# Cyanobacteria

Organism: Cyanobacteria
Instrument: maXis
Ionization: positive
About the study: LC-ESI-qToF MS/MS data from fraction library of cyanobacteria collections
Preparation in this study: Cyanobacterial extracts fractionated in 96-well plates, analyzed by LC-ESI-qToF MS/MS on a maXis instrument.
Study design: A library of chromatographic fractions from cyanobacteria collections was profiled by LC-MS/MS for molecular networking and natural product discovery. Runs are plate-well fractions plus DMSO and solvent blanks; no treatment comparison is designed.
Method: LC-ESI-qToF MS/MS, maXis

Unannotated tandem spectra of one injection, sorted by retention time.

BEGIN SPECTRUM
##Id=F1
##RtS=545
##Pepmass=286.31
| mz | I(rel) |
| ---: | ---: |
| 286.31 | 999 |
| 284.29 | 736 |
| 284.06 | 75 |
| 282.28 | 59 |
| 274.17 | 62 |
| 268.30 | 56 |
| 266.24 | 65 |
| 245.15 | 75 |
| 220.94 | 117 |
| 219.22 | 82 |
| 216.91 | 59 |
| 210.88 | 65 |
| 203.19 | 123 |
| 154.14 | 79 |
| 154.08 | 79 |
END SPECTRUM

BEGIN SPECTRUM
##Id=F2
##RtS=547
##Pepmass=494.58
| mz | I(rel) |
| ---: | ---: |
| 494.56 | 999 |
| 488.77 | 59 |
| 463.23 | 32 |
| 407.25 | 33 |
| 381.30 | 57 |
| 374.10 | 37 |
| 369.80 | 40 |
| 340.98 | 30 |
| 288.92 | 94 |
| 271.32 | 35 |
| 242.28 | 35 |
| 226.95 | 91 |
| 220.93 | 42 |
| 186.92 | 32 |
| 177.09 | 37 |
| 140.96 | 33 |
| 140.09 | 33 |
| 121.43 | 34 |
END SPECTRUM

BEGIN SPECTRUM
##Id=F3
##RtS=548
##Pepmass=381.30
| mz | I(rel) |
| ---: | ---: |
| 381.30 | 999 |
| 379.29 | 27 |
| 360.25 | 43 |
| 345.69 | 35 |
| 334.19 | 38 |
| 324.64 | 46 |
| 305.30 | 42 |
| 297.87 | 51 |
| 261.18 | 37 |
| 251.62 | 38 |
| 123.11 | 48 |
| 110.10 | 60 |
| 109.10 | 44 |
END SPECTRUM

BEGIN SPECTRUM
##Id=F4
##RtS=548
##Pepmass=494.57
| mz | I(rel) |
| ---: | ---: |
| 494.65 | 33 |
| 494.56 | 999 |
| 492.56 | 36 |
| 461.41 | 29 |
| 459.79 | 28 |
| 430.96 | 32 |
| 423.35 | 60 |
| 382.28 | 29 |
| 381.30 | 32 |
| 356.90 | 35 |
| 330.88 | 32 |
| 289.92 | 51 |
| 270.32 | 31 |
| 226.95 | 87 |
| 220.93 | 30 |
| 216.03 | 34 |
| 200.09 | 32 |
| 158.97 | 32 |
END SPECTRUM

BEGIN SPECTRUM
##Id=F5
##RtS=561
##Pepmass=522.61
| mz | I(rel) |
| ---: | ---: |
| 522.59 | 999 |
| 522.24 | 34 |
| 507.34 | 34 |
| 474.88 | 31 |
| 464.82 | 30 |
| 432.99 | 40 |
| 396.53 | 37 |
| 386.23 | 31 |
| 381.29 | 37 |
| 375.21 | 33 |
| 321.86 | 30 |
| 316.73 | 29 |
| 312.16 | 38 |
| 271.31 | 32 |
| 270.31 | 46 |
| 183.08 | 29 |
| 160.16 | 32 |
| 133.09 | 29 |
END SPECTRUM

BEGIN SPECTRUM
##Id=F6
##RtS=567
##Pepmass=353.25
| mz | I(rel) |
| ---: | ---: |
| 353.33 | 90 |
| 353.25 | 999 |
| 353.19 | 79 |
| 352.89 | 111 |
| 331.30 | 52 |
| 288.92 | 94 |
| 282.91 | 73 |
| 250.91 | 75 |
| 240.27 | 77 |
| 233.96 | 94 |
| 130.07 | 134 |
| 107.03 | 98 |
| 76.74 | 146 |
| 74.45 | 82 |
END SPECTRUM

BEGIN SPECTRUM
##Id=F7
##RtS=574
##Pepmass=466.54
| mz | I(rel) |
| ---: | ---: |
| 466.53 | 999 |
| 466.45 | 59 |
| 443.23 | 49 |
| 442.11 | 63 |
| 403.32 | 51 |
| 397.34 | 63 |
| 353.25 | 67 |
| 263.07 | 69 |
| 231.12 | 66 |
| 226.94 | 60 |
| 209.13 | 49 |
| 186.18 | 56 |
| 163.68 | 66 |
| 135.05 | 72 |
END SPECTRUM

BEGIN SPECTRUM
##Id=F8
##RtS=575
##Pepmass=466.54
| mz | I(rel) |
| ---: | ---: |
| 466.83 | 35 |
| 466.53 | 999 |
| 466.48 | 51 |
| 466.33 | 55 |
| 466.30 | 37 |
| 445.77 | 40 |
| 441.29 | 36 |
| 427.04 | 36 |
| 421.35 | 35 |
| 385.31 | 38 |
| 352.29 | 41 |
| 341.32 | 45 |
| 306.11 | 43 |
| 284.18 | 38 |
| 243.94 | 71 |
| 226.95 | 36 |
| 135.06 | 36 |
| 128.95 | 36 |
END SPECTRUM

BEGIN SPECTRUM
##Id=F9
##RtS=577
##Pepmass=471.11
| mz | I(rel) |
| ---: | ---: |
| 471.33 | 154 |
| 471.22 | 44 |
| 471.10 | 999 |
| 427.31 | 64 |
| 407.27 | 85 |
| 368.33 | 80 |
| 288.03 | 69 |
| 287.02 | 69 |
| 268.02 | 83 |
| 174.10 | 83 |
| 173.11 | 64 |
| 172.11 | 218 |
| 165.99 | 87 |
| 116.05 | 135 |
END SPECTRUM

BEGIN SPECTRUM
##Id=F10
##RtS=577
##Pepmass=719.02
| mz | I(rel) |
| ---: | ---: |
| 718.80 | 44 |
| 700.04 | 48 |
| 578.84 | 42 |
| 446.90 | 42 |
| 443.10 | 43 |
| 382.20 | 53 |
| 345.24 | 262 |
| 344.59 | 39 |
| 343.22 | 49 |
| 329.12 | 40 |
| 320.22 | 44 |
| 318.21 | 151 |
| 317.21 | 999 |
| 316.19 | 43 |
| 315.19 | 114 |
| 295.11 | 42 |
| 294.94 | 44 |
| 226.95 | 131 |
END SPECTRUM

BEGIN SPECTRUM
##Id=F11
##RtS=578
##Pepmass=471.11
| mz | I(rel) |
| ---: | ---: |
| 471.43 | 79 |
| 471.32 | 156 |
| 471.11 | 999 |
| 468.54 | 91 |
| 467.80 | 59 |
| 466.53 | 67 |
| 438.28 | 83 |
| 432.78 | 74 |
| 427.31 | 59 |
| 403.68 | 64 |
| 401.39 | 60 |
| 317.21 | 70 |
| 286.04 | 64 |
| 270.03 | 63 |
| 226.95 | 67 |
| 172.11 | 205 |
| 128.14 | 91 |
| 116.05 | 122 |
END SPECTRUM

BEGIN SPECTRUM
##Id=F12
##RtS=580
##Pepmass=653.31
| mz | I(rel) |
| ---: | ---: |
| 653.30 | 999 |
| 636.28 | 106 |
| 622.18 | 95 |
| 593.28 | 113 |
| 567.29 | 118 |
| 566.29 | 244 |
| 551.27 | 204 |
| 550.31 | 142 |
| 549.28 | 113 |
| 522.30 | 104 |
| 521.29 | 127 |
| 505.25 | 116 |
| 503.24 | 251 |
| 492.20 | 138 |
| 451.21 | 124 |
| 429.30 | 93 |
| 422.25 | 238 |
| 226.95 | 109 |
END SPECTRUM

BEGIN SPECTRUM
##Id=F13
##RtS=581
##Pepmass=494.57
| mz | I(rel) |
| ---: | ---: |
| 494.70 | 20 |
| 494.56 | 999 |
| 492.55 | 26 |
| 491.46 | 15 |
| 491.37 | 15 |
| 480.65 | 19 |
| 451.35 | 21 |
| 433.27 | 16 |
| 362.93 | 29 |
| 356.16 | 18 |
| 341.68 | 16 |
| 314.99 | 16 |
| 270.32 | 18 |
| 243.29 | 20 |
| 226.95 | 36 |
| 170.08 | 18 |
| 158.97 | 15 |
| 135.05 | 15 |
END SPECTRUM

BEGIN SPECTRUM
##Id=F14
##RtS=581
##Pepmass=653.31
| mz | I(rel) |
| ---: | ---: |
| 653.29 | 999 |
| 635.28 | 170 |
| 609.30 | 147 |
| 594.28 | 156 |
| 593.28 | 214 |
| 576.27 | 150 |
| 567.30 | 139 |
| 566.28 | 345 |
| 565.30 | 122 |
| 551.26 | 125 |
| 550.29 | 251 |
| 549.28 | 262 |
| 522.30 | 199 |
| 503.24 | 336 |
| 465.23 | 193 |
| 452.21 | 131 |
| 226.95 | 147 |
| 133.39 | 129 |
END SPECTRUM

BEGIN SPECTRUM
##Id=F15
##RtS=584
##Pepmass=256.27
| mz | I(rel) |
| ---: | ---: |
| 256.26 | 999 |
| 201.18 | 79 |
| 178.98 | 85 |
| 177.17 | 79 |
| 173.13 | 87 |
| 140.91 | 83 |
| 139.99 | 75 |
| 131.96 | 108 |
| 123.00 | 85 |
| 82.37 | 73 |
END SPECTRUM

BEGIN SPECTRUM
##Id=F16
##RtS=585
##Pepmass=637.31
| mz | I(rel) |
| ---: | ---: |
| 637.30 | 999 |
| 620.29 | 63 |
| 619.29 | 132 |
| 591.28 | 39 |
| 587.26 | 97 |
| 561.28 | 63 |
| 560.27 | 115 |
| 559.27 | 340 |
| 550.28 | 52 |
| 549.28 | 60 |
| 513.23 | 33 |
| 503.24 | 36 |
| 499.21 | 48 |
| 486.23 | 33 |
| 473.23 | 39 |
| 362.93 | 45 |
| 226.95 | 54 |
| 158.96 | 35 |
END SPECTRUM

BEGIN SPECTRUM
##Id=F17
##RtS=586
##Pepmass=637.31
| mz | I(rel) |
| ---: | ---: |
| 637.30 | 999 |
| 620.29 | 108 |
| 619.29 | 167 |
| 591.29 | 30 |
| 588.27 | 47 |
| 587.27 | 96 |
| 578.29 | 36 |
| 561.27 | 42 |
| 560.27 | 178 |
| 559.27 | 267 |
| 549.28 | 50 |
| 531.24 | 33 |
| 486.21 | 33 |
| 485.23 | 26 |
| 475.22 | 30 |
| 473.23 | 43 |
| 460.22 | 28 |
| 362.92 | 36 |
END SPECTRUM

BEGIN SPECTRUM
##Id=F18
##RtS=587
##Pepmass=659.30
| mz | I(rel) |
| ---: | ---: |
| 659.28 | 999 |
| 644.21 | 65 |
| 641.25 | 103 |
| 627.25 | 83 |
| 615.29 | 87 |
| 595.01 | 67 |
| 591.80 | 73 |
| 585.22 | 65 |
| 455.20 | 75 |
| 432.92 | 72 |
| 365.19 | 61 |
| 288.92 | 61 |
| 253.87 | 65 |
| 252.87 | 106 |
| 244.14 | 64 |
| 226.95 | 61 |
| 184.89 | 65 |
| 151.03 | 64 |
END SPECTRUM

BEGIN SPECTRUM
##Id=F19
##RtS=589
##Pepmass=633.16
| mz | I(rel) |
| ---: | ---: |
| 633.15 | 999 |
| 631.44 | 274 |
| 619.29 | 331 |
| 587.26 | 221 |
| 560.27 | 292 |
| 559.27 | 592 |
| 531.26 | 208 |
| 515.25 | 217 |
| 503.23 | 380 |
| 498.91 | 500 |
| 485.23 | 208 |
| 431.90 | 203 |
| 430.91 | 393 |
| 362.93 | 248 |
| 350.78 | 203 |
| 228.96 | 248 |
| 226.95 | 575 |
| 158.96 | 424 |
END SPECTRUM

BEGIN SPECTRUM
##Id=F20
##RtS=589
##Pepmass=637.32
| mz | I(rel) |
| ---: | ---: |
| 637.30 | 999 |
| 635.14 | 308 |
| 634.15 | 180 |
| 633.42 | 136 |
| 620.29 | 188 |
| 619.34 | 111 |
| 587.26 | 162 |
| 560.27 | 128 |
| 559.27 | 557 |
| 531.23 | 115 |
| 501.21 | 113 |
| 498.90 | 168 |
| 485.24 | 109 |
| 430.91 | 199 |
| 362.92 | 223 |
| 340.34 | 118 |
| 226.95 | 310 |
| 203.07 | 111 |
END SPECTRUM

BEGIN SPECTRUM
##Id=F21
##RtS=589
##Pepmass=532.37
| mz | I(rel) |
| ---: | ---: |
| 532.35 | 999 |
| 530.38 | 50 |
| 529.38 | 78 |
| 430.91 | 74 |
| 405.30 | 109 |
| 397.91 | 70 |
| 362.94 | 100 |
| 295.94 | 70 |
| 277.14 | 78 |
| 270.31 | 78 |
| 226.95 | 54 |
| 195.06 | 84 |
| 192.06 | 74 |
| 188.10 | 76 |
| 158.96 | 78 |
| 135.05 | 72 |
END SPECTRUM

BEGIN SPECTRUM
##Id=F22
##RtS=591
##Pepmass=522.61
| mz | I(rel) |
| ---: | ---: |
| 522.59 | 999 |
| 522.45 | 16 |
| 522.38 | 13 |
| 520.58 | 28 |
| 435.26 | 12 |
| 388.85 | 13 |
| 385.90 | 11 |
| 376.12 | 15 |
| 320.86 | 13 |
| 317.92 | 12 |
| 298.34 | 12 |
| 282.05 | 17 |
| 270.31 | 45 |
| 255.27 | 16 |
| 252.87 | 14 |
| 197.12 | 12 |
| 184.88 | 12 |
| 123.04 | 15 |
END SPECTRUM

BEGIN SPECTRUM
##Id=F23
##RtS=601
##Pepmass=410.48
| mz | I(rel) |
| ---: | ---: |
| 410.47 | 999 |
| 408.34 | 84 |
| 367.80 | 109 |
| 346.26 | 118 |
| 334.30 | 78 |
| 254.98 | 82 |
| 235.13 | 95 |
| 209.18 | 93 |
| 186.22 | 89 |
END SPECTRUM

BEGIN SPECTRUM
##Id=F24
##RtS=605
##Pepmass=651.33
| mz | I(rel) |
| ---: | ---: |
| 651.32 | 999 |
| 647.44 | 53 |
| 634.32 | 121 |
| 633.30 | 286 |
| 588.28 | 75 |
| 587.27 | 212 |
| 577.28 | 66 |
| 561.28 | 63 |
| 560.27 | 193 |
| 559.27 | 363 |
| 549.28 | 71 |
| 503.24 | 51 |
| 489.22 | 56 |
| 477.23 | 45 |
| 474.24 | 47 |
| 473.23 | 71 |
| 459.21 | 68 |
| 226.95 | 51 |
END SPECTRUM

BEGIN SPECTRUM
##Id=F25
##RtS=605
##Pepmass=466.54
| mz | I(rel) |
| ---: | ---: |
| 466.83 | 158 |
| 466.53 | 999 |
| 466.32 | 233 |
| 463.30 | 66 |
| 390.21 | 84 |
| 381.34 | 64 |
| 356.43 | 61 |
| 331.11 | 66 |
| 242.28 | 66 |
END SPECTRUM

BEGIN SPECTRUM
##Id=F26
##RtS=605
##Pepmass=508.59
| mz | I(rel) |
| ---: | ---: |
| 508.58 | 999 |
| 506.97 | 66 |
| 506.56 | 59 |
| 506.53 | 93 |
| 505.36 | 59 |
| 473.29 | 70 |
| 470.35 | 78 |
| 463.31 | 53 |
| 448.17 | 70 |
| 444.25 | 66 |
| 434.20 | 78 |
| 397.22 | 84 |
| 347.91 | 78 |
| 340.28 | 78 |
| 306.89 | 114 |
| 226.94 | 78 |
| 166.59 | 87 |
END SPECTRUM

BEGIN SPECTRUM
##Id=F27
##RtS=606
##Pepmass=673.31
| mz | I(rel) |
| ---: | ---: |
| 673.48 | 44 |
| 673.30 | 999 |
| 671.45 | 62 |
| 655.30 | 90 |
| 635.46 | 45 |
| 628.26 | 51 |
| 627.26 | 69 |
| 609.23 | 42 |
| 599.26 | 156 |
| 583.27 | 62 |
| 572.27 | 42 |
| 555.23 | 44 |
| 509.17 | 41 |
| 485.62 | 43 |
| 345.24 | 43 |
| 336.93 | 42 |
| 310.92 | 53 |
| 226.95 | 59 |
END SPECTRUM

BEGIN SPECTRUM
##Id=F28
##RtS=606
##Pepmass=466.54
| mz | I(rel) |
| ---: | ---: |
| 466.83 | 106 |
| 466.74 | 41 |
| 466.70 | 37 |
| 466.53 | 999 |
| 466.32 | 118 |
| 463.32 | 57 |
| 424.31 | 48 |
| 393.86 | 47 |
| 339.23 | 54 |
| 333.07 | 70 |
| 296.33 | 46 |
| 233.16 | 47 |
| 170.99 | 61 |
| 46.51 | 44 |
END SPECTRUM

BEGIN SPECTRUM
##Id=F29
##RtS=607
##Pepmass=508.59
| mz | I(rel) |
| ---: | ---: |
| 508.58 | 999 |
| 506.31 | 107 |
| 492.56 | 58 |
| 474.32 | 57 |
| 468.90 | 53 |
| 466.40 | 76 |
| 460.85 | 63 |
| 382.30 | 56 |
| 377.20 | 63 |
| 341.06 | 57 |
| 337.64 | 54 |
| 329.27 | 60 |
| 306.90 | 64 |
| 271.32 | 63 |
| 256.30 | 81 |
| 252.88 | 67 |
| 241.05 | 58 |
| 234.90 | 64 |
END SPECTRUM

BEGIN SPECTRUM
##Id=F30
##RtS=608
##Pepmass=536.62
| mz | I(rel) |
| ---: | ---: |
| 536.61 | 117 |
| 534.84 | 43 |
| 533.48 | 43 |
| 533.32 | 58 |
| 513.28 | 54 |
| 497.30 | 58 |
| 496.30 | 412 |
| 495.30 | 999 |
| 471.37 | 44 |
| 469.85 | 44 |
| 465.78 | 43 |
| 387.13 | 46 |
| 284.32 | 72 |
| 283.29 | 51 |
| 263.12 | 46 |
| 209.12 | 51 |
| 183.13 | 49 |
| 158.97 | 43 |
END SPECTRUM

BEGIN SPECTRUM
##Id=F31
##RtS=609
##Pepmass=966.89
| mz | I(rel) |
| ---: | ---: |
| 966.87 | 51 |
| 643.24 | 39 |
| 622.84 | 36 |
| 571.03 | 51 |
| 538.33 | 37 |
| 537.35 | 37 |
| 498.90 | 37 |
| 497.31 | 92 |
| 496.57 | 100 |
| 496.30 | 180 |
| 495.57 | 228 |
| 495.36 | 85 |
| 495.30 | 563 |
| 494.57 | 999 |
| 456.84 | 38 |
| 392.20 | 37 |
| 311.94 | 38 |
| 252.87 | 39 |
END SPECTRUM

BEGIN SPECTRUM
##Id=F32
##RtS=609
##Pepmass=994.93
| mz | I(rel) |
| ---: | ---: |
| 994.91 | 167 |
| 947.78 | 49 |
| 946.74 | 49 |
| 770.28 | 54 |
| 714.38 | 48 |
| 524.60 | 106 |
| 523.60 | 468 |
| 522.60 | 999 |
| 520.59 | 57 |
| 474.32 | 67 |
| 388.88 | 49 |
| 337.85 | 47 |
| 317.92 | 51 |
| 309.79 | 51 |
| 256.97 | 49 |
| 242.92 | 55 |
| 226.95 | 76 |
| 139.12 | 65 |
END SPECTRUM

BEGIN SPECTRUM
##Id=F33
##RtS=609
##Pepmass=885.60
| mz | I(rel) |
| ---: | ---: |
| 885.58 | 82 |
| 882.57 | 48 |
| 498.31 | 34 |
| 497.31 | 66 |
| 496.57 | 45 |
| 496.30 | 275 |
| 495.57 | 103 |
| 495.30 | 999 |
| 494.57 | 239 |
| 415.28 | 37 |
| 414.28 | 47 |
| 413.27 | 292 |
| 412.78 | 34 |
| 411.48 | 60 |
| 410.46 | 36 |
| 389.11 | 36 |
| 243.95 | 35 |
| 226.95 | 62 |
END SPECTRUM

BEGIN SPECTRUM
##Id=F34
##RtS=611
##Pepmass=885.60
| mz | I(rel) |
| ---: | ---: |
| 885.57 | 124 |
| 818.29 | 76 |
| 812.45 | 76 |
| 702.86 | 82 |
| 614.77 | 81 |
| 499.37 | 77 |
| 498.38 | 71 |
| 496.57 | 141 |
| 496.44 | 73 |
| 496.30 | 314 |
| 495.57 | 200 |
| 495.30 | 999 |
| 494.57 | 538 |
| 414.27 | 121 |
| 413.27 | 271 |
| 410.47 | 122 |
| 306.90 | 99 |
| 226.95 | 119 |
END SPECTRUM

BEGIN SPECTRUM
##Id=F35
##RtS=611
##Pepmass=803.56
| mz | I(rel) |
| ---: | ---: |
| 801.50 | 73 |
| 736.54 | 60 |
| 495.36 | 61 |
| 430.92 | 90 |
| 417.37 | 64 |
| 415.28 | 77 |
| 414.27 | 281 |
| 413.26 | 999 |
| 410.47 | 88 |
| 399.15 | 57 |
| 397.23 | 64 |
| 393.30 | 97 |
| 367.12 | 77 |
| 302.14 | 59 |
| 301.13 | 101 |
| 294.93 | 121 |
| 274.11 | 76 |
| 226.95 | 157 |
END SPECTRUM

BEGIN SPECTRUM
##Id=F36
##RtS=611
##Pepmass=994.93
| mz | I(rel) |
| ---: | ---: |
| 921.75 | 95 |
| 855.84 | 93 |
| 787.51 | 87 |
| 739.79 | 87 |
| 587.55 | 98 |
| 566.88 | 95 |
| 564.75 | 100 |
| 524.60 | 160 |
| 523.68 | 98 |
| 523.60 | 240 |
| 522.59 | 999 |
| 498.92 | 87 |
| 493.02 | 87 |
| 363.93 | 87 |
| 362.92 | 138 |
| 310.92 | 89 |
| 299.13 | 89 |
| 226.95 | 315 |
END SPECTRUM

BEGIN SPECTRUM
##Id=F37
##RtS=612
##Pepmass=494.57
| mz | I(rel) |
| ---: | ---: |
| 494.77 | 10 |
| 494.56 | 999 |
| 494.32 | 12 |
| 492.55 | 16 |
| 487.05 | 10 |
| 429.30 | 11 |
| 367.01 | 9 |
| 362.92 | 22 |
| 353.28 | 9 |
| 288.92 | 14 |
| 282.09 | 11 |
| 270.32 | 9 |
| 268.30 | 11 |
| 253.27 | 9 |
| 242.28 | 29 |
| 226.95 | 46 |
| 210.12 | 10 |
| 158.96 | 19 |
END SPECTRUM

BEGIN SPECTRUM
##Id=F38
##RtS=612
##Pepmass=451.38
| mz | I(rel) |
| ---: | ---: |
| 451.37 | 999 |
| 449.28 | 54 |
| 414.28 | 71 |
| 413.34 | 199 |
| 413.27 | 107 |
| 411.31 | 66 |
| 381.30 | 96 |
| 284.20 | 54 |
| 271.20 | 65 |
| 268.01 | 60 |
| 261.76 | 70 |
| 241.10 | 62 |
| 229.16 | 54 |
| 217.16 | 77 |
| 215.14 | 68 |
| 185.13 | 54 |
| 136.59 | 86 |
| 125.06 | 60 |
END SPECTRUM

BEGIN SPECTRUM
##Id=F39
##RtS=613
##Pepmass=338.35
| mz | I(rel) |
| ---: | ---: |
| 338.34 | 999 |
| 322.32 | 56 |
| 321.31 | 184 |
| 303.30 | 145 |
| 282.28 | 28 |
| 268.28 | 30 |
| 254.24 | 33 |
| 226.22 | 42 |
| 212.20 | 37 |
| 198.18 | 47 |
| 184.16 | 68 |
| 178.99 | 30 |
| 170.15 | 29 |
| 164.14 | 30 |
| 163.15 | 48 |
| 156.14 | 57 |
| 139.11 | 40 |
| 96.09 | 28 |
END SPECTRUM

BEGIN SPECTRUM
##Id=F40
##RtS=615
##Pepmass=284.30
| mz | I(rel) |
| ---: | ---: |
| 284.29 | 999 |
| 282.27 | 35 |
| 268.31 | 46 |
| 266.29 | 36 |
| 224.24 | 39 |
| 217.12 | 48 |
| 216.93 | 50 |
| 135.70 | 41 |
| 112.12 | 41 |
| 62.78 | 40 |
END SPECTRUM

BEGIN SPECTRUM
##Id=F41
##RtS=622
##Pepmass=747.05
| mz | I(rel) |
| ---: | ---: |
| 746.85 | 53 |
| 744.84 | 59 |
| 710.40 | 103 |
| 709.38 | 125 |
| 681.48 | 44 |
| 610.91 | 48 |
| 598.86 | 50 |
| 449.01 | 59 |
| 374.28 | 90 |
| 373.27 | 195 |
| 362.92 | 44 |
| 346.24 | 187 |
| 345.24 | 999 |
| 343.23 | 101 |
| 294.94 | 42 |
| 265.12 | 43 |
| 227.95 | 48 |
| 226.95 | 91 |
END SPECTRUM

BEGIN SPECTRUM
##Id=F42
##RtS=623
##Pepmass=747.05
| mz | I(rel) |
| ---: | ---: |
| 746.83 | 97 |
| 709.38 | 214 |
| 667.10 | 94 |
| 533.41 | 61 |
| 494.56 | 58 |
| 485.66 | 58 |
| 442.88 | 69 |
| 410.85 | 62 |
| 378.30 | 61 |
| 373.27 | 188 |
| 347.25 | 144 |
| 346.24 | 192 |
| 345.24 | 999 |
| 308.89 | 58 |
| 226.95 | 98 |
| 151.11 | 72 |
| 74.20 | 62 |
| 63.99 | 58 |
END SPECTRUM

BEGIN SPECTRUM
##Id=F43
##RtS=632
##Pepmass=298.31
| mz | I(rel) |
| ---: | ---: |
| 298.31 | 999 |
| 298.27 | 62 |
| 252.88 | 47 |
| 240.91 | 59 |
| 239.91 | 46 |
| 233.23 | 68 |
| 227.05 | 51 |
| 184.89 | 123 |
END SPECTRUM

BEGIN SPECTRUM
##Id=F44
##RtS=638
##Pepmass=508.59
| mz | I(rel) |
| ---: | ---: |
| 508.58 | 999 |
| 505.36 | 54 |
| 493.55 | 56 |
| 492.15 | 59 |
| 439.15 | 49 |
| 306.89 | 104 |
| 301.17 | 49 |
| 280.86 | 57 |
| 272.33 | 48 |
| 271.33 | 56 |
| 270.31 | 49 |
| 262.91 | 53 |
| 226.95 | 67 |
| 225.96 | 45 |
| 184.89 | 77 |
| 158.97 | 114 |
| 145.00 | 45 |
| 90.98 | 61 |
END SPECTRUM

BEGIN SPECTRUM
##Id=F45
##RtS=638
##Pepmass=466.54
| mz | I(rel) |
| ---: | ---: |
| 466.85 | 92 |
| 466.54 | 999 |
| 466.47 | 50 |
| 466.31 | 60 |
| 400.80 | 54 |
| 374.89 | 68 |
| 362.93 | 49 |
| 353.27 | 50 |
| 289.25 | 71 |
| 243.28 | 62 |
| 242.28 | 71 |
| 240.36 | 54 |
| 227.97 | 57 |
| 226.94 | 56 |
| 193.94 | 60 |
| 184.88 | 53 |
| 162.95 | 50 |
| 135.09 | 50 |
END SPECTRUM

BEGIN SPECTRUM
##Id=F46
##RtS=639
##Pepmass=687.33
| mz | I(rel) |
| ---: | ---: |
| 687.44 | 140 |
| 687.31 | 999 |
| 685.43 | 170 |
| 644.30 | 173 |
| 643.29 | 145 |
| 642.27 | 233 |
| 642.11 | 76 |
| 641.26 | 117 |
| 556.24 | 75 |
| 543.23 | 81 |
| 528.25 | 143 |
| 528.21 | 110 |
| 527.21 | 166 |
| 509.19 | 94 |
| 430.91 | 94 |
| 391.89 | 87 |
| 352.85 | 76 |
| 226.95 | 122 |
END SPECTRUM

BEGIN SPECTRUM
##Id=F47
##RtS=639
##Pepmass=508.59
| mz | I(rel) |
| ---: | ---: |
| 508.58 | 999 |
| 508.34 | 77 |
| 505.54 | 50 |
| 505.38 | 53 |
| 505.34 | 41 |
| 466.86 | 43 |
| 465.30 | 45 |
| 397.81 | 44 |
| 347.94 | 48 |
| 306.89 | 76 |
| 284.32 | 58 |
| 262.03 | 58 |
| 256.29 | 89 |
| 233.92 | 44 |
| 230.92 | 45 |
| 226.95 | 112 |
| 162.94 | 56 |
| 159.96 | 54 |
END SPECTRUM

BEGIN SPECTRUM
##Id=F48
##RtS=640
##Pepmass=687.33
| mz | I(rel) |
| ---: | ---: |
| 687.45 | 41 |
| 687.31 | 999 |
| 685.44 | 74 |
| 644.29 | 77 |
| 643.28 | 82 |
| 642.28 | 133 |
| 641.27 | 70 |
| 599.27 | 59 |
| 597.24 | 42 |
| 559.27 | 70 |
| 544.24 | 43 |
| 543.23 | 82 |
| 542.23 | 105 |
| 541.22 | 66 |
| 527.20 | 187 |
| 510.18 | 48 |
| 509.19 | 118 |
| 483.22 | 40 |
END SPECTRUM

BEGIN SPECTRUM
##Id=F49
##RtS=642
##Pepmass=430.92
| mz | I(rel) |
| ---: | ---: |
| 431.27 | 68 |
| 429.37 | 72 |
| 429.33 | 61 |
| 428.36 | 60 |
| 428.31 | 75 |
| 428.23 | 94 |
| 362.94 | 55 |
| 325.33 | 64 |
| 320.87 | 62 |
| 282.31 | 58 |
| 270.13 | 58 |
| 229.08 | 77 |
| 227.95 | 113 |
| 227.07 | 64 |
| 226.95 | 999 |
| 158.97 | 200 |
| 90.99 | 55 |
| 61.14 | 89 |
END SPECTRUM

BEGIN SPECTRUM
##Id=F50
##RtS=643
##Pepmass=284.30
| mz | I(rel) |
| ---: | ---: |
| 284.33 | 117 |
| 284.29 | 999 |
| 282.31 | 72 |
| 282.27 | 61 |
| 266.28 | 75 |
| 240.24 | 53 |
| 220.17 | 81 |
| 141.16 | 53 |
| 102.10 | 55 |
| 97.10 | 69 |
| 80.22 | 70 |
END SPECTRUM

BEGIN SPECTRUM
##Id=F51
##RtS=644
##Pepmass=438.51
| mz | I(rel) |
| ---: | ---: |
| 438.69 | 21 |
| 438.50 | 999 |
| 438.27 | 42 |
| 438.24 | 25 |
| 435.34 | 20 |
| 392.21 | 25 |
| 381.22 | 29 |
| 372.16 | 26 |
| 369.20 | 33 |
| 305.17 | 27 |
| 301.17 | 29 |
| 242.28 | 26 |
| 214.26 | 24 |
| 177.08 | 26 |
| 162.98 | 23 |
END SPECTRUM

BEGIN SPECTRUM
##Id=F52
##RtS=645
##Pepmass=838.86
| mz | I(rel) |
| ---: | ---: |
| 838.57 | 96 |
| 702.87 | 244 |
| 656.70 | 106 |
| 634.87 | 162 |
| 566.90 | 279 |
| 498.91 | 102 |
| 485.40 | 88 |
| 453.81 | 96 |
| 431.93 | 139 |
| 430.91 | 317 |
| 363.93 | 119 |
| 362.92 | 141 |
| 315.17 | 119 |
| 292.19 | 90 |
| 242.93 | 133 |
| 226.95 | 999 |
| 191.12 | 86 |
| 158.96 | 244 |
END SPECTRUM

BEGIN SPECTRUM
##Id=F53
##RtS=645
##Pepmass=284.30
| mz | I(rel) |
| ---: | ---: |
| 284.37 | 55 |
| 284.29 | 999 |
| 268.30 | 51 |
| 258.90 | 55 |
| 245.88 | 64 |
| 211.91 | 73 |
| 87.73 | 57 |
END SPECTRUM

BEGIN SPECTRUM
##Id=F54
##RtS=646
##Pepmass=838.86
| mz | I(rel) |
| ---: | ---: |
| 797.54 | 95 |
| 770.86 | 154 |
| 746.73 | 87 |
| 703.86 | 127 |
| 702.87 | 276 |
| 634.87 | 125 |
| 567.86 | 85 |
| 566.89 | 318 |
| 558.81 | 85 |
| 557.78 | 87 |
| 498.90 | 100 |
| 430.91 | 160 |
| 421.23 | 77 |
| 362.92 | 440 |
| 258.28 | 83 |
| 226.95 | 999 |
| 190.90 | 93 |
| 158.96 | 164 |
END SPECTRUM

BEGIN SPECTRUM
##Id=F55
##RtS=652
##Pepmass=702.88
| mz | I(rel) |
| ---: | ---: |
| 701.34 | 113 |
| 660.83 | 98 |
| 634.91 | 149 |
| 623.29 | 116 |
| 566.89 | 102 |
| 566.27 | 102 |
| 498.90 | 182 |
| 478.53 | 100 |
| 431.91 | 138 |
| 430.91 | 852 |
| 389.07 | 116 |
| 366.93 | 109 |
| 362.93 | 205 |
| 294.93 | 129 |
| 226.95 | 999 |
| 179.06 | 96 |
| 159.16 | 122 |
| 158.96 | 247 |
END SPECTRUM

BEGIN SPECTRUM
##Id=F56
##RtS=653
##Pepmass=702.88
| mz | I(rel) |
| ---: | ---: |
| 701.32 | 360 |
| 700.97 | 76 |
| 667.47 | 76 |
| 657.30 | 122 |
| 566.89 | 176 |
| 522.62 | 74 |
| 498.90 | 242 |
| 487.26 | 76 |
| 432.93 | 95 |
| 430.91 | 999 |
| 362.93 | 349 |
| 320.87 | 71 |
| 301.17 | 76 |
| 294.94 | 146 |
| 286.31 | 74 |
| 226.95 | 643 |
| 184.89 | 77 |
| 158.96 | 369 |
END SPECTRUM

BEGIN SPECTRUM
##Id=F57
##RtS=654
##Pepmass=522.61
| mz | I(rel) |
| ---: | ---: |
| 522.74 | 6 |
| 522.59 | 999 |
| 522.31 | 7 |
| 520.58 | 8 |
| 520.36 | 6 |
| 519.32 | 6 |
| 518.30 | 6 |
| 470.04 | 6 |
| 393.65 | 7 |
| 388.86 | 7 |
| 321.86 | 6 |
| 318.03 | 6 |
| 270.31 | 27 |
| 268.30 | 8 |
| 257.83 | 6 |
| 235.13 | 6 |
| 184.89 | 13 |
| 181.20 | 8 |
END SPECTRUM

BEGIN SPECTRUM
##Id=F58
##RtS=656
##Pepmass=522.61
| mz | I(rel) |
| ---: | ---: |
| 522.91 | 5 |
| 522.86 | 5 |
| 522.59 | 999 |
| 522.29 | 7 |
| 520.58 | 24 |
| 489.32 | 5 |
| 481.32 | 7 |
| 417.76 | 5 |
| 388.85 | 9 |
| 320.86 | 15 |
| 271.31 | 13 |
| 270.31 | 29 |
| 242.93 | 5 |
| 184.89 | 6 |
| 158.96 | 7 |
END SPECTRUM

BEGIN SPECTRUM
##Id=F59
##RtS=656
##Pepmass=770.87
| mz | I(rel) |
| ---: | ---: |
| 770.84 | 119 |
| 702.87 | 87 |
| 634.87 | 187 |
| 566.95 | 87 |
| 566.89 | 379 |
| 566.83 | 109 |
| 498.90 | 287 |
| 430.91 | 405 |
| 422.88 | 83 |
| 362.92 | 347 |
| 345.24 | 81 |
| 295.86 | 85 |
| 294.93 | 143 |
| 275.12 | 92 |
| 234.14 | 75 |
| 226.95 | 999 |
| 158.96 | 320 |
| 90.98 | 92 |
END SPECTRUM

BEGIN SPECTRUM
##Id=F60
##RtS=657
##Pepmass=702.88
| mz | I(rel) |
| ---: | ---: |
| 701.33 | 497 |
| 658.30 | 84 |
| 655.28 | 98 |
| 634.87 | 65 |
| 566.88 | 110 |
| 556.25 | 82 |
| 555.36 | 66 |
| 498.90 | 178 |
| 494.58 | 65 |
| 467.21 | 62 |
| 431.92 | 60 |
| 430.91 | 999 |
| 363.93 | 93 |
| 362.92 | 278 |
| 294.94 | 110 |
| 226.95 | 666 |
| 158.96 | 293 |
| 107.97 | 65 |
END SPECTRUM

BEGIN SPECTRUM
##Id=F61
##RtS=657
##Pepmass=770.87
| mz | I(rel) |
| ---: | ---: |
| 770.94 | 111 |
| 702.86 | 118 |
| 685.50 | 93 |
| 634.88 | 263 |
| 566.88 | 332 |
| 500.98 | 90 |
| 498.90 | 353 |
| 475.98 | 93 |
| 456.51 | 86 |
| 431.93 | 90 |
| 430.92 | 349 |
| 425.05 | 90 |
| 390.80 | 105 |
| 373.89 | 105 |
| 362.93 | 250 |
| 294.94 | 99 |
| 226.95 | 999 |
| 158.96 | 301 |
END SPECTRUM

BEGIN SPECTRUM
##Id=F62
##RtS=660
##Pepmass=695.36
| mz | I(rel) |
| ---: | ---: |
| 695.34 | 999 |
| 692.46 | 114 |
| 621.31 | 102 |
| 595.27 | 110 |
| 594.28 | 279 |
| 593.27 | 416 |
| 556.87 | 114 |
| 550.25 | 105 |
| 549.28 | 297 |
| 504.24 | 182 |
| 503.32 | 100 |
| 503.24 | 167 |
| 430.91 | 110 |
| 420.88 | 117 |
| 362.93 | 194 |
| 311.29 | 175 |
| 226.95 | 506 |
| 158.97 | 125 |
END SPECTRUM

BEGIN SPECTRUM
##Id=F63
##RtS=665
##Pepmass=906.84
| mz | I(rel) |
| ---: | ---: |
| 906.64 | 83 |
| 838.83 | 141 |
| 772.85 | 106 |
| 770.85 | 148 |
| 702.87 | 143 |
| 641.11 | 75 |
| 634.95 | 86 |
| 634.88 | 197 |
| 568.88 | 70 |
| 494.56 | 118 |
| 437.14 | 76 |
| 430.92 | 154 |
| 382.40 | 76 |
| 362.92 | 267 |
| 352.22 | 71 |
| 294.94 | 188 |
| 226.95 | 999 |
| 158.96 | 131 |
END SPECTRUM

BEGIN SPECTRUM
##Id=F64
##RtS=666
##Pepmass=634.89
| mz | I(rel) |
| ---: | ---: |
| 613.40 | 72 |
| 566.12 | 65 |
| 536.57 | 74 |
| 499.93 | 94 |
| 498.90 | 83 |
| 431.91 | 97 |
| 430.91 | 378 |
| 364.93 | 62 |
| 362.93 | 427 |
| 313.33 | 66 |
| 296.94 | 79 |
| 294.94 | 168 |
| 278.15 | 63 |
| 240.26 | 65 |
| 230.93 | 62 |
| 227.95 | 66 |
| 226.95 | 999 |
| 158.96 | 349 |
END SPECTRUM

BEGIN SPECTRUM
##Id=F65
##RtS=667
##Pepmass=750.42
| mz | I(rel) |
| ---: | ---: |
| 750.50 | 81 |
| 747.85 | 187 |
| 746.93 | 72 |
| 746.84 | 84 |
| 713.37 | 83 |
| 712.38 | 320 |
| 711.38 | 464 |
| 710.45 | 116 |
| 710.38 | 440 |
| 709.38 | 999 |
| 417.27 | 71 |
| 403.24 | 98 |
| 346.25 | 99 |
| 345.24 | 552 |
| 343.25 | 92 |
| 293.22 | 71 |
| 264.12 | 74 |
| 226.95 | 143 |
END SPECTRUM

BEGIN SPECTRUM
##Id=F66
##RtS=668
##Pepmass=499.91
| mz | I(rel) |
| ---: | ---: |
| 498.12 | 60 |
| 497.57 | 63 |
| 497.32 | 125 |
| 496.82 | 78 |
| 496.56 | 184 |
| 461.25 | 63 |
| 456.85 | 78 |
| 430.91 | 141 |
| 404.37 | 63 |
| 362.92 | 193 |
| 340.29 | 57 |
| 320.86 | 113 |
| 298.95 | 66 |
| 227.95 | 131 |
| 226.95 | 999 |
| 226.49 | 69 |
| 158.96 | 322 |
| 90.97 | 95 |
END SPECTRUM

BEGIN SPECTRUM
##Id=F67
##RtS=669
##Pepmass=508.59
| mz | I(rel) |
| ---: | ---: |
| 508.58 | 999 |
| 508.43 | 32 |
| 506.55 | 47 |
| 505.51 | 29 |
| 471.78 | 29 |
| 453.79 | 33 |
| 441.31 | 59 |
| 439.14 | 29 |
| 373.10 | 31 |
| 371.16 | 33 |
| 363.79 | 31 |
| 346.02 | 28 |
| 343.12 | 31 |
| 290.80 | 35 |
| 282.27 | 31 |
| 228.03 | 29 |
| 226.95 | 27 |
| 183.21 | 37 |
END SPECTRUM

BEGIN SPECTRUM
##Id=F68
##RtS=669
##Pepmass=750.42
| mz | I(rel) |
| ---: | ---: |
| 750.41 | 116 |
| 747.85 | 178 |
| 747.67 | 97 |
| 746.84 | 173 |
| 712.46 | 99 |
| 712.39 | 132 |
| 711.38 | 493 |
| 710.39 | 425 |
| 709.38 | 999 |
| 693.35 | 116 |
| 430.91 | 173 |
| 346.24 | 132 |
| 345.24 | 281 |
| 256.03 | 89 |
| 243.95 | 89 |
| 226.95 | 246 |
| 184.89 | 107 |
| 158.96 | 229 |
END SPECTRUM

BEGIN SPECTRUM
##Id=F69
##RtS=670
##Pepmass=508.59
| mz | I(rel) |
| ---: | ---: |
| 508.58 | 999 |
| 508.31 | 27 |
| 506.56 | 31 |
| 506.33 | 27 |
| 505.33 | 35 |
| 471.79 | 27 |
| 464.50 | 29 |
| 441.30 | 37 |
| 421.22 | 32 |
| 353.24 | 26 |
| 308.88 | 26 |
| 276.94 | 28 |
| 256.29 | 48 |
| 254.29 | 28 |
| 240.13 | 33 |
| 226.98 | 28 |
| 226.95 | 47 |
| 194.02 | 26 |
END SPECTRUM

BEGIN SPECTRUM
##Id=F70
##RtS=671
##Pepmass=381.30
| mz | I(rel) |
| ---: | ---: |
| 381.29 | 201 |
| 344.22 | 140 |
| 343.22 | 161 |
| 342.22 | 999 |
| 317.21 | 84 |
| 315.21 | 192 |
| 284.13 | 74 |
| 259.15 | 118 |
| 217.10 | 125 |
| 189.07 | 148 |
| 188.04 | 101 |
| 175.95 | 93 |
| 175.06 | 82 |
| 163.02 | 104 |
| 161.01 | 93 |
| 107.97 | 72 |
| 104.97 | 80 |
| 103.96 | 95 |
END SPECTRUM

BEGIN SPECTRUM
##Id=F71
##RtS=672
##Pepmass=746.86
| mz | I(rel) |
| ---: | ---: |
| 746.83 | 33 |
| 742.84 | 27 |
| 711.38 | 65 |
| 710.39 | 98 |
| 709.38 | 269 |
| 693.34 | 24 |
| 524.85 | 29 |
| 347.25 | 30 |
| 346.24 | 178 |
| 345.24 | 999 |
| 344.23 | 29 |
| 321.24 | 21 |
| 293.21 | 23 |
| 289.17 | 24 |
| 226.95 | 22 |
| 160.15 | 23 |
| 135.00 | 21 |
| 120.60 | 26 |
END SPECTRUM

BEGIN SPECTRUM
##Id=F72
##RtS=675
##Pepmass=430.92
| mz | I(rel) |
| ---: | ---: |
| 431.28 | 59 |
| 431.25 | 52 |
| 430.80 | 67 |
| 429.31 | 200 |
| 429.21 | 69 |
| 390.38 | 91 |
| 362.93 | 106 |
| 353.36 | 61 |
| 336.34 | 79 |
| 311.29 | 66 |
| 305.18 | 89 |
| 296.94 | 59 |
| 294.93 | 69 |
| 226.95 | 999 |
| 184.90 | 130 |
| 158.96 | 409 |
| 93.36 | 69 |
| 90.98 | 72 |
END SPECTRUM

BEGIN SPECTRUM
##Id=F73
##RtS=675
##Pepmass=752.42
| mz | I(rel) |
| ---: | ---: |
| 752.52 | 23 |
| 752.07 | 23 |
| 713.38 | 41 |
| 712.39 | 67 |
| 711.38 | 177 |
| 710.39 | 149 |
| 709.38 | 216 |
| 348.27 | 23 |
| 347.24 | 39 |
| 347.19 | 20 |
| 346.24 | 257 |
| 345.24 | 999 |
| 321.24 | 23 |
| 226.95 | 66 |
| 125.74 | 21 |
| 64.20 | 26 |
END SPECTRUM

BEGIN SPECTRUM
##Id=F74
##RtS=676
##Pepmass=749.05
| mz | I(rel) |
| ---: | ---: |
| 747.02 | 28 |
| 746.85 | 60 |
| 745.50 | 28 |
| 712.37 | 49 |
| 711.47 | 31 |
| 711.38 | 97 |
| 710.39 | 113 |
| 709.38 | 234 |
| 693.35 | 34 |
| 653.32 | 33 |
| 347.25 | 58 |
| 346.24 | 215 |
| 345.24 | 999 |
| 344.22 | 32 |
| 343.22 | 66 |
| 226.95 | 40 |
| 184.89 | 28 |
| 128.96 | 27 |
END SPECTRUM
